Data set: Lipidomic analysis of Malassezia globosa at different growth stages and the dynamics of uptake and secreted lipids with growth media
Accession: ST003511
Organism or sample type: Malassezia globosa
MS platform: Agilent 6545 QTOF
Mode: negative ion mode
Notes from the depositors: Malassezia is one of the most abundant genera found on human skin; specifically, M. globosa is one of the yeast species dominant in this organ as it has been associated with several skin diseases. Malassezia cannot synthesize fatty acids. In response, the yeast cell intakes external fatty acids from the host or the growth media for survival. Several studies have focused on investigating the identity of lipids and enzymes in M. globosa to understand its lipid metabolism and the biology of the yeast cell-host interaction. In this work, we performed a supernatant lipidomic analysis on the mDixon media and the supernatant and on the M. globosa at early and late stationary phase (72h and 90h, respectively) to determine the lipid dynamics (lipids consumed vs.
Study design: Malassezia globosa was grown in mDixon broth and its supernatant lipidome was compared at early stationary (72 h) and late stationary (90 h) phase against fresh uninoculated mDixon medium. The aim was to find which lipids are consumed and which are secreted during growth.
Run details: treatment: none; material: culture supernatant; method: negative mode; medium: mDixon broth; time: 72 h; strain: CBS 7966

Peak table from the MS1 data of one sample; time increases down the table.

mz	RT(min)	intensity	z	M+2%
248.025	19.00	1.3e3	-	-
233.009	19.01	1.7e3	-	-
104.001	19.02	1.1e3	-	-
472.385	19.02	9.5e2	-	-
193.012	19.03	9.8e2	-	-
247.062	19.03	1.3e3	-	-
201.056	19.06	9.9e2	-	-
219.028	19.08	1.3e3	-	-
249.021	19.08	1.1e3	-	-
201.022	19.08	1.1e3	-	-
284.268	19.11	1.0e3	-	-
339.328	19.11	9.9e2	-	-
191.016	19.13	1.7e3	-	-
248.970	19.14	1.3e3	-	-
680.623	19.14	1.0e3	1	-
490.310	19.15	9.7e2	-	-
529.322	19.15	9.5e2	-	-
447.315	19.16	1.0e3	-	-
461.328	19.16	1.3e3	-	-
104.001	19.17	1.8e3	-	-
170.833	19.17	1.3e3	-	-
490.317	19.17	1.1e3	1	-
1312.128	19.17	9.8e2	-	-
1310.124	19.18	1.3e3	-	-
532.320	19.18	1.5e3	-	-
163.003	19.18	1.2e3	-	-
297.154	19.19	1.0e3	-	-
217.012	19.19	9.6e2	-	-
1311.128	19.19	9.3e2	-	-
533.320	19.19	9.2e2	-	-
174.007	19.20	2.0e3	-	-
128.998	19.20	1.2e3	-	-
174.025	19.20	1.2e3	-	-
219.029	19.20	1.2e3	-	-
190.019	19.21	1.6e3	-	-
559.327	19.21	1.3e3	-	-
218.928	19.23	2.0e3	-	-
461.327	19.23	1.3e3	-	-
428.307	19.24	9.8e2	-	-
1539.357	19.24	1.1e3	1	55
313.079	19.25	1.9e3	-	-
165.041	19.25	2.3e3	-	-
1538.355	19.26	1.1e3	-	-
102.005	19.26	1.1e3	-	-
203.016	19.27	2.4e3	-	-
529.464	19.28	1.0e3	-	-
193.012	19.29	9.6e2	-	-
532.320	19.29	1.3e3	-	-
156.013	19.29	1.2e3	-	-
558.331	19.29	1.1e3	-	-
187.002	19.29	1.0e3	-	-
416.326	19.30	1.4e3	-	-
418.325	19.31	1.4e3	-	-
116.025	19.35	1.1e3	-	-
201.022	19.35	1.4e3	-	-
560.330	19.35	9.8e2	-	-
255.234	19.36	1.1e3	-	-
501.308	19.36	1.1e3	-	-
192.015	19.36	1.1e3	-	-
490.316	19.36	1.1e3	-	-
501.325	19.37	9.6e2	-	-
248.025	19.39	1.5e3	-	-
116.928	19.39	1.4e3	-	-
207.011	19.39	1.3e3	-	-
1027.868	19.39	1.1e3	-	-
118.996	19.40	1.9e3	-	-
104.997	19.41	2.1e3	-	-
102.005	19.41	1.7e3	-	-
529.323	19.41	9.5e2	-	-
142.925	19.42	1.0e3	-	-
558.331	19.44	1.0e3	-	-
186.957	19.45	1.2e3	-	-
129.021	19.46	2.0e3	-	-
104.001	19.46	1.3e3	-	-
712.581	19.48	1.3e3	-	-
219.028	19.49	1.1e3	-	-
490.320	19.49	1.0e3	-	-
113.003	19.49	1.6e3	-	-
340.204	19.49	1.2e3	-	-
134.865	19.50	1.1e3	-	-
149.005	19.51	1.4e3	-	-
607.461	19.51	9.6e2	-	-
782.567	19.52	2.1e3	-	-
472.315	19.52	1.5e3	-	-
458.318	19.52	1.2e3	-	-
557.374	19.52	9.6e2	-	-
462.314	19.53	1.4e3	-	-
460.315	19.54	2.3e3	-	-
249.022	19.54	1.2e3	-	-
297.154	19.55	9.9e2	-	-
234.026	19.55	1.5e3	-	-
335.012	19.56	1.5e3	-	-
461.330	19.57	1.4e3	-	-
490.322	19.57	1.1e3	-	-
112.006	19.57	1.2e3	-	-
220.028	19.57	9.6e2	-	-
502.324	19.58	9.3e2	-	-
176.020	19.59	9.4e2	-	-
459.316	19.59	1.9e3	-	-
191.016	19.60	1.6e3	-	-
248.972	19.61	1.3e3	-	-
490.317	19.61	1.3e3	1	-
1450.338	19.61	1.1e3	1	-
297.154	19.62	9.5e2	-	-
457.319	19.62	9.4e2	-	-
190.019	19.63	1.4e3	-	-
193.011	19.64	9.6e2	-	-
461.330	19.65	1.1e3	-	-
460.334	19.65	9.3e2	-	-
128.999	19.65	1.4e3	-	-
146.012	19.65	1.3e3	-	-
559.330	19.66	1.3e3	-	-
447.314	19.68	1.1e3	-	-
312.174	19.69	9.6e2	-	-
118.899	19.69	9.6e2	-	-
1419.294	19.70	1.8e3	1	-
1422.293	19.70	1.5e3	1	63
145.049	19.71	1.7e3	-	-
204.000	19.71	1.5e3	-	-
1306.298	19.71	1.4e3	1	73
233.009	19.71	1.8e3	-	-
290.054	19.71	1.5e3	-	-
371.067	19.72	1.3e3	-	-
218.052	19.72	1.1e3	-	-
297.048	19.72	1.1e3	-	-
446.320	19.72	9.7e2	-	-
186.007	19.72	1.6e3	-	-
232.013	19.73	1.6e3	-	-
543.318	19.73	1.2e3	-	-
542.321	19.73	9.3e2	-	-
291.053	19.74	1.2e3	-	-
145.897	19.74	9.2e2	-	-
473.314	19.74	2.3e3	-	-
219.049	19.74	1.6e3	-	-
105.017	19.74	1.1e3	-	-
187.004	19.75	2.4e3	-	-
204.997	19.75	1.9e3	-	-
457.300	19.75	1.2e3	-	-
784.567	19.76	9.7e2	-	-
559.320	19.77	9.9e2	-	-
447.315	19.78	1.1e3	-	-
694.640	19.80	1.1e3	1	-
203.018	19.80	1.3e3	-	-
713.622	19.81	9.4e2	-	-
501.308	19.82	9.5e2	-	-
415.315	19.83	1.4e3	-	-
157.012	19.84	1.1e3	-	-
490.319	19.85	1.0e3	-	-
413.310	19.88	1.0e3	-	-
1176.782	19.89	1.0e3	-	-
416.325	19.92	1.7e3	-	-
162.007	19.92	1.1e3	-	-
218.053	19.93	9.3e2	-	-
313.080	19.93	2.3e3	1	33
201.021	19.94	9.6e2	-	-
223.029	19.95	2.0e3	-	-
462.314	19.95	1.1e3	-	-
219.029	19.95	1.1e3	-	-
128.998	19.95	1.2e3	-	-
1613.377	19.96	1.3e3	1	-
415.316	19.96	1.2e3	-	-
104.001	19.97	1.2e3	-	-
459.315	20.00	1.4e3	-	-
340.205	20.00	1.1e3	-	-
218.032	20.01	1.4e3	-	-
118.997	20.02	1.6e3	-	-
444.321	20.02	9.4e2	-	-
157.011	20.02	1.3e3	-	-
825.629	20.04	1.4e3	-	-
218.054	20.06	1.1e3	-	-
490.318	20.06	1.1e3	-	-
415.320	20.08	1.9e3	-	-
233.009	20.09	1.8e3	-	-
187.004	20.10	1.6e3	-	-
102.005	20.10	1.3e3	-	-
462.314	20.11	1.2e3	-	-
116.929	20.11	1.6e3	-	-
415.307	20.12	9.9e2	-	-
309.175	20.13	9.6e2	-	-
177.001	20.13	9.3e2	-	-
458.319	20.13	1.0e3	-	-
201.022	20.13	9.4e2	-	-
558.331	20.14	9.8e2	-	-
205.014	20.17	2.2e3	-	-
461.331	20.17	1.1e3	-	-
294.183	20.18	1.1e3	-	-
143.901	20.20	2.4e3	-	-
755.626	20.20	1.8e3	-	-
247.061	20.20	1.0e3	-	-
186.956	20.22	1.2e3	-	-
172.831	20.22	1.1e3	-	-
532.319	20.22	9.6e2	-	-
443.320	20.22	9.4e2	-	-
146.012	20.23	1.7e3	-	-
545.327	20.23	9.7e2	-	-
149.004	20.24	1.1e3	-	-
769.621	20.25	9.3e2	-	-
558.327	20.25	9.2e2	-	-
559.327	20.26	1.2e3	-	-
461.331	20.26	1.1e3	1	-
